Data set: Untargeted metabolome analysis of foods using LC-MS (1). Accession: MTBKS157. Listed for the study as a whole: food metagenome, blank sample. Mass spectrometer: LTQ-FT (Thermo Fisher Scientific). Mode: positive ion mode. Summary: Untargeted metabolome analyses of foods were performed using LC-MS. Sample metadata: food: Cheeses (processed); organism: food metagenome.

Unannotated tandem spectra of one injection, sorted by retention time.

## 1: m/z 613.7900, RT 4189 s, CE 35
<pre>
220.9029;142
277.1441;221
297.1169;113
299.1541;122
322.0372;244
385.4147;152
401.2571;143
409.2598;148
416.2247;137
421.2463;108
445.2065;205
467.2602;568
469.4111;108
472.0836;188
479.3823;234
483.2437;103
484.2643;98
492.2300;658
496.5292;148
523.1483;156
531.1165;1000
536.9697;191
560.4545;142
564.4769;124
577.0062;139
583.4617;107
595.7942;143
605.1688;321
</pre>

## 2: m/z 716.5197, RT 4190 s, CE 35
<pre>
293.1310;76
472.0966;69
475.2498;23
506.4069;26
515.8204;63
573.6309;47
575.0103;441
575.7096;1000
581.9940;85
656.3679;33
688.7057;95
698.1393;83
699.4839;117
700.5956;28
</pre>

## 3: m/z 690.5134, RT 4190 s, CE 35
<pre>
549.5641;1000
586.0827;33
589.1407;22
611.7873;29
637.0438;24
644.4392;28
652.3384;21
673.0598;76
</pre>

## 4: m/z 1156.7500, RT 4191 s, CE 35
<pre>
637.8603;981
665.9623;221
783.7117;860
1007.8076;308
1138.1831;1000
1138.9524;919
</pre>

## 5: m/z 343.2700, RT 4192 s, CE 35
<pre>
325.3133;1000
326.2981;25
</pre>

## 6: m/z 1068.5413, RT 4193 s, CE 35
<pre>
322.9312;146
547.6065;211
599.8813;133
662.4718;726
788.2480;275
819.0033;134
854.0769;63
863.6149;195
979.0004;1000
1032.4661;257
1051.0654;675
1057.5020;711
</pre>

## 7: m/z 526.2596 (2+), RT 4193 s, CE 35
<pre>
166.0897;158
317.0128;145
318.0881;35
403.7984;55
404.6703;35
443.9666;71
469.2728;42
471.2443;66
491.3231;113
492.4918;39
508.2828;102
518.4633;57
542.3430;30
562.3227;145
570.3407;92
582.6161;43
717.3073;47
735.4235;550
736.4681;221
740.5977;52
741.4924;51
787.1871;55
788.3733;105
806.4839;67
885.6602;35
886.2744;1000
887.3374;625
887.9559;30
</pre>

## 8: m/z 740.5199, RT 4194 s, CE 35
<pre>
599.5142;1000
</pre>

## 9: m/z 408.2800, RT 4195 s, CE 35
<pre>
188.9554;142
223.2397;41
228.8337;92
235.0163;106
235.9661;29
241.0216;64
243.0027;27
259.0978;56
261.3123;38
268.9290;101
279.6949;75
281.1931;90
287.1551;118
311.0098;90
319.3322;28
321.1219;43
324.9538;57
337.4021;42
341.3263;121
355.2372;114
359.2155;239
362.3674;36
363.2110;70
377.0913;80
385.0919;142
390.3412;1000
391.2268;244
399.1954;46
</pre>

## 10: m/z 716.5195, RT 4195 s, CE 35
<pre>
255.1270;32
309.3266;92
488.4824;24
570.6650;135
574.8762;82
575.5339;1000
585.5862;64
600.5166;128
650.1015;46
673.0739;237
688.0714;45
699.3630;44
</pre>

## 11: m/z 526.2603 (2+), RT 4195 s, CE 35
<pre>
166.1144;131
265.2613;31
313.3810;33
317.0763;183
370.9805;35
425.9661;38
443.6078;39
444.2856;77
469.3073;33
471.2404;43
491.3181;129
508.0441;45
518.5925;27
561.2491;51
562.2638;121
570.4892;66
582.4788;36
658.2949;26
717.3940;112
718.4407;32
735.4109;827
736.3197;222
740.4738;88
787.3659;114
788.4164;44
809.7774;51
886.2800;1000
887.3420;660
</pre>

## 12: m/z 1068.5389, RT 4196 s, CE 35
<pre>
477.3540;267
506.4412;60
539.5414;81
571.9166;348
594.0297;145
627.0729;126
632.3018;166
652.0590;123
743.0599;119
785.1639;151
794.3171;258
840.8873;108
861.3494;77
872.9886;297
905.5485;65
984.6914;193
999.5627;67
1018.8159;389
1020.8787;135
1040.2831;161
1042.8406;1000
1048.0854;174
1050.4487;855
</pre>

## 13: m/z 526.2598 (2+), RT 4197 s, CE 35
<pre>
166.0597;186
245.9722;34
316.9867;188
318.2103;35
370.8638;33
430.1974;37
444.1495;60
469.3269;46
491.2278;127
503.4970;35
508.3060;63
517.0164;28
561.0941;56
562.4502;202
570.3366;111
582.7995;47
586.5486;29
717.5010;53
735.3884;695
736.4592;213
740.4956;72
787.3297;79
788.2965;122
806.6144;40
809.4661;59
886.2422;1000
887.3484;652
888.1511;36
</pre>

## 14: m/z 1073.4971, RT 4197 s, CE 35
<pre>
493.5869;59
513.3735;91
567.2076;28
583.5500;25
681.6710;88
757.4215;21
781.5410;226
782.4717;40
809.5309;846
827.6766;125
828.6963;133
862.4072;72
880.4904;216
881.4740;55
908.2094;24
908.9142;44
926.6593;1000
927.4706;147
928.0972;79
944.6074;79
1011.8960;51
1020.8430;98
1054.2628;109
1056.0804;30
</pre>

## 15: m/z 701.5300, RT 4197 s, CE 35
<pre>
263.9064;51
306.1169;24
337.0983;96
338.4078;280
362.4202;104
364.3351;1000
365.4208;388
410.2214;54
502.4378;46
514.5165;34
523.4709;39
559.1187;43
570.0424;88
581.8887;21
601.7497;50
649.0170;26
683.7694;150
684.3722;25
</pre>

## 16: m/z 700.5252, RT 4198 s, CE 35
<pre>
337.3672;282
359.1043;37
364.4032;1000
400.2052;23
507.4391;33
538.5937;20
559.2793;42
602.8658;31
654.8817;44
663.7482;35
682.5504;123
</pre>

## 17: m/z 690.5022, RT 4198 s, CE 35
<pre>
349.1799;38
549.5837;1000
592.7437;36
625.5698;77
680.9794;64
</pre>

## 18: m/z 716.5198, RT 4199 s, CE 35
<pre>
359.3124;52
417.3537;27
531.2300;25
574.7000;188
575.5835;1000
585.2808;53
591.4310;24
605.4158;20
612.4807;22
627.9534;27
644.4053;27
646.0883;22
654.0782;22
655.2985;21
672.5679;24
678.6837;29
698.5784;60
700.9398;37
</pre>

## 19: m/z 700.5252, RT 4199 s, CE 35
<pre>
267.3133;53
323.2162;26
337.2612;266
338.3201;145
364.3456;1000
365.3184;509
369.0623;58
392.1960;29
395.1871;23
410.8741;29
446.3163;36
457.3068;28
505.8453;39
519.2846;45
559.5474;28
607.0164;21
608.8281;53
635.3452;40
639.2334;25
653.2758;85
682.3053;44
683.4354;265
684.2468;51
</pre>

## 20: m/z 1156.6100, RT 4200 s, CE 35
<pre>
455.4982;564
483.5611;251
585.4479;251
603.1818;1000
682.6664;375
731.1425;830
799.3403;630
963.5806;524
1007.7635;211
1083.4362;959
1098.9365;481
</pre>

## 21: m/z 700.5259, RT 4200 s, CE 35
<pre>
266.3339;28
337.2682;211
364.3289;1000
657.1783;51
682.5024;177
</pre>

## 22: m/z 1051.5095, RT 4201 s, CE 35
<pre>
326.1448;29
429.2658;61
491.2611;203
492.3110;187
534.4425;57
553.5647;39
562.6544;20
570.2107;69
571.4086;94
668.3273;20
735.3484;1000
736.4344;501
788.4562;33
789.6354;50
806.4646;182
807.4674;267
809.3234;21
816.3567;45
881.1270;24
887.4637;256
888.4071;441
996.1173;67
1017.4791;24
1035.6868;74
</pre>

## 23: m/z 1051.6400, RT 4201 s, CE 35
<pre>
386.9028;55
491.2471;296
552.1848;42
685.5844;202
735.3970;616
740.8870;97
864.8137;102
869.9113;42
886.3156;801
921.9689;215
985.7772;1000
1009.4636;42
1021.8306;138
1033.1121;106
</pre>

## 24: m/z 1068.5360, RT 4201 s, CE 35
<pre>
567.3806;155
715.5173;505
757.6710;208
786.5383;1000
915.7115;132
939.9249;320
958.8519;668
1039.9117;233
1040.6223;257
1049.5652;945
1052.7491;354
</pre>

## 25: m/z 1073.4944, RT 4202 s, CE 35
<pre>
470.2793;22
513.3579;31
555.1987;29
583.2972;31
757.5059;343
766.7383;22
779.4816;22
780.8258;63
781.5766;245
809.4883;926
827.5637;168
828.6732;112
880.6293;333
881.6707;68
908.5441;236
926.5336;1000
927.4515;174
1027.6183;34
1046.5361;61
1055.7432;20
</pre>

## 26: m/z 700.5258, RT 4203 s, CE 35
<pre>
337.2822;105
364.2951;1000
567.5667;92
579.6512;20
670.5178;45
682.6124;69
685.6175;42
</pre>

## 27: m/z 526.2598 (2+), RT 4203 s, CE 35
<pre>
166.0843;58
245.9144;23
317.1118;54
359.1525;29
403.9246;63
469.4981;21
471.2858;40
480.1459;29
507.2562;21
508.3109;71
517.4516;28
562.2456;37
570.4100;104
638.3682;29
717.6342;30
735.4537;542
740.7910;20
787.1353;86
880.6989;21
886.3027;1000
887.4592;43
904.6091;20
</pre>

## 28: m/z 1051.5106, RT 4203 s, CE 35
<pre>
406.6932;83
424.9567;64
473.3979;137
491.4740;195
492.2425;73
562.3379;40
570.3334;270
571.2871;82
616.4758;35
638.4589;32
718.6743;33
735.4780;497
736.3940;1000
760.6744;46
788.3404;56
789.4741;59
806.5579;156
807.4321;315
842.6857;75
860.8445;130
869.2623;71
887.5847;493
888.5498;439
939.0277;40
940.8903;77
968.0012;106
1034.3685;34
1035.5179;92
</pre>

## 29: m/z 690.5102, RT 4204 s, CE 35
<pre>
549.5875;1000
605.1010;33
654.4362;27
672.5976;76
673.4099;20
674.1500;48
676.9584;34
</pre>

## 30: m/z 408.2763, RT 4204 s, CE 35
<pre>
119.1350;121
135.1586;76
138.0492;43
183.1541;176
187.0836;73
199.0736;71
201.2393;142
204.2439;171
210.8038;49
214.1430;71
229.1292;105
245.2558;46
251.2942;86
258.2419;166
277.8372;103
297.1870;43
301.1905;92
334.9137;169
341.2826;242
347.2620;57
348.3974;77
355.3560;120
359.1913;174
362.1169;60
372.3907;291
390.2184;1000
391.3784;560
398.8151;120
</pre>

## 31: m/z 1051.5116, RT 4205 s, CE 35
<pre>
599.6620;659
735.1517;254
903.6040;646
1022.1178;1000
</pre>

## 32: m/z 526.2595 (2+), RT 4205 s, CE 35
<pre>
166.1100;76
218.2732;20
246.2662;25
316.9693;118
321.4994;29
326.0515;21
341.5570;23
378.2804;25
385.2950;26
393.0912;25
435.7734;32
443.6496;55
469.4664;22
482.3522;30
491.2268;55
502.4997;33
507.7673;64
508.5403;114
569.1262;26
570.0688;49
717.3729;33
723.6139;25
735.3741;580
787.2357;77
806.4668;22
809.9446;21
886.2980;1000
887.3016;64
</pre>

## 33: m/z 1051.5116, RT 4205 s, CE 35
<pre>
326.8437;73
366.0362;31
491.4464;57
492.3419;46
570.3393;44
641.2260;105
678.3122;36
719.1464;56
735.3970;491
736.4981;1000
746.4519;23
788.5366;27
789.4893;98
791.1758;27
806.6323;218
807.2856;53
807.9003;64
809.7203;57
816.3680;23
842.9835;165
859.8098;42
860.7914;68
887.5479;416
888.4039;760
939.6636;51
970.3618;51
1000.6110;46
1033.9200;141
</pre>

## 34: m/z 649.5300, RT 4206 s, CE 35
<pre>
184.0408;1000
359.2021;74
464.4690;72
473.4545;41
493.4713;124
500.3635;43
508.1738;58
532.9291;110
545.7037;70
551.6554;100
563.4467;53
595.3201;29
613.3395;160
625.9958;77
629.9847;44
631.4855;548
</pre>

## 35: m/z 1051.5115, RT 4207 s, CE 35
<pre>
623.3514;457
709.5236;1000
735.6099;377
826.1840;220
828.3500;610
886.0347;762
888.6450;174
901.3540;415
964.7577;823
992.7458;308
1032.7708;252
1035.9965;554
1040.5575;201
</pre>

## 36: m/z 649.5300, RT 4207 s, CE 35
<pre>
183.9971;1000
255.2197;28
283.9940;49
331.8885;31
343.3610;89
357.4106;61
403.1670;36
453.8026;26
461.3890;34
507.9097;22
518.8323;64
531.2841;43
560.9667;45
563.3804;24
566.5491;91
567.2214;45
571.1599;86
587.7971;61
599.6581;148
605.1960;41
613.0462;128
630.7447;368
631.4413;509
</pre>

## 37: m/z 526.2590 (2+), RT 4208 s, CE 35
<pre>
159.2443;20
166.0486;134
317.0229;168
327.2387;25
368.1140;27
443.9537;122
466.8734;24
471.2489;55
491.3809;25
504.4337;52
507.8514;50
508.6830;43
570.3350;77
582.3832;57
583.9462;25
585.3221;36
638.5961;46
717.2943;41
735.5162;777
740.6642;52
786.7285;59
787.3784;75
806.3281;46
809.5346;26
886.3192;1000
887.4405;59
</pre>

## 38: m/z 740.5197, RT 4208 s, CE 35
<pre>
397.4307;32
496.3661;38
545.0349;37
596.4493;30
599.7712;85
600.5997;110
601.5620;1000
625.4772;35
706.3792;25
724.6779;40
</pre>

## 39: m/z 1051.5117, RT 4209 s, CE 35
<pre>
425.2616;93
530.6860;208
682.3550;85
778.5590;245
816.6763;61
859.0941;192
950.6383;354
1033.5537;117
1037.6174;1000
</pre>

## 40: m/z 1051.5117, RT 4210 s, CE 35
<pre>
433.2852;24
471.3500;81
491.3058;244
526.3942;37
550.3286;25
562.1465;85
570.1767;208
638.5599;26
643.2257;70
674.3165;22
717.3560;34
735.4170;1000
740.5986;32
788.3845;183
806.3137;381
815.7389;69
859.3508;66
864.4409;52
869.4414;33
882.8149;82
887.4146;643
905.2638;38
909.2935;22
938.1046;28
998.3212;29
1034.5400;48
</pre>

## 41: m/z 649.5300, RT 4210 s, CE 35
<pre>
184.1404;1000
184.8408;38
210.0461;53
218.9391;90
421.2782;74
431.2476;106
449.6675;60
450.4922;50
466.8300;65
488.3276;216
508.6768;55
516.2805;103
521.6327;50
561.7812;53
594.5668;171
595.4604;75
601.3270;38
603.7164;25
616.5663;105
631.4047;832
</pre>

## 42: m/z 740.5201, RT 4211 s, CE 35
<pre>
397.4484;29
468.3186;22
595.2438;65
599.5809;32
600.7269;156
601.5712;1000
</pre>

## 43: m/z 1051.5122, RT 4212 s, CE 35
<pre>
326.2043;28
342.2292;61
355.3214;80
471.3577;56
477.3726;22
491.3193;238
562.4667;59
570.5856;103
638.3530;61
641.6836;38
717.3139;38
735.3279;1000
735.9325;36
736.5964;25
806.4222;249
848.1639;97
859.8383;103
887.3875;360
899.6743;43
971.6758;37
1003.5205;35
1021.7751;69
1034.2366;84
1035.5458;26
</pre>

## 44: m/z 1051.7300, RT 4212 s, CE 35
<pre>
326.0978;350
491.3162;826
542.3761;382
570.1384;281
735.4106;665
736.6515;362
886.1425;830
888.7076;1000
</pre>

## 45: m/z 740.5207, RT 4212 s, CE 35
<pre>
397.1561;24
496.3618;32
577.6025;20
595.2087;85
599.5761;42
600.8201;231
601.6160;1000
683.6457;30
724.6083;25
</pre>

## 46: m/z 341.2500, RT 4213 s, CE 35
<pre>
134.9991;22
218.0591;24
247.2283;45
295.1686;20
305.0410;37
323.2987;1000
325.3189;20
</pre>

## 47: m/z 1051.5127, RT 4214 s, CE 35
<pre>
326.2701;43
393.8984;36
404.4357;57
420.4355;28
471.3751;46
491.3362;61
542.4211;80
562.1953;190
570.4224;63
623.1960;30
638.9397;85
734.9742;476
735.5946;1000
788.3981;303
806.3993;406
811.6562;31
816.6434;42
848.8855;31
864.6595;40
886.6560;83
887.5554;465
920.3053;34
1018.7499;22
1020.6399;78
1034.4935;40
</pre>

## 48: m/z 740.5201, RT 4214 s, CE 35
<pre>
337.2063;26
599.6059;154
600.6380;1000
</pre>

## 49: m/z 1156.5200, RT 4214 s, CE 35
<pre>
603.4740;254
654.5073;68
682.5585;1000
840.3212;290
879.4158;474
960.6555;185
1007.6790;878
1021.3988;85
1057.9564;127
1095.0520;609
1137.4934;391
</pre>

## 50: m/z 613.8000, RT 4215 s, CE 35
<pre>
279.7083;159
291.1745;193
300.2509;181
350.0465;231
384.3032;172
384.9053;303
407.4241;391
421.3074;409
425.4272;461
433.0447;166
466.8173;607
470.7239;241
480.1045;411
492.0204;233
495.0358;856
498.3718;284
499.4252;193
515.5604;208
516.5463;461
522.9090;445
530.8366;323
551.7043;560
569.4545;581
585.3063;193
595.3929;982
596.1624;1000
597.3181;224
604.3430;433
</pre>

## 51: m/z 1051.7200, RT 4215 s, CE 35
<pre>
333.1618;136
467.4758;321
491.3951;742
543.2556;85
561.1432;184
570.0417;140
576.1931;98
660.4091;158
734.9480;557
735.6037;772
760.9728;128
778.9989;168
784.6807;335
787.5406;109
884.7469;401
886.2283;851
903.7622;1000
920.1583;288
922.8268;237
949.8580;37
978.6753;74
983.2522;501
1018.0155;81
1033.5549;43
</pre>
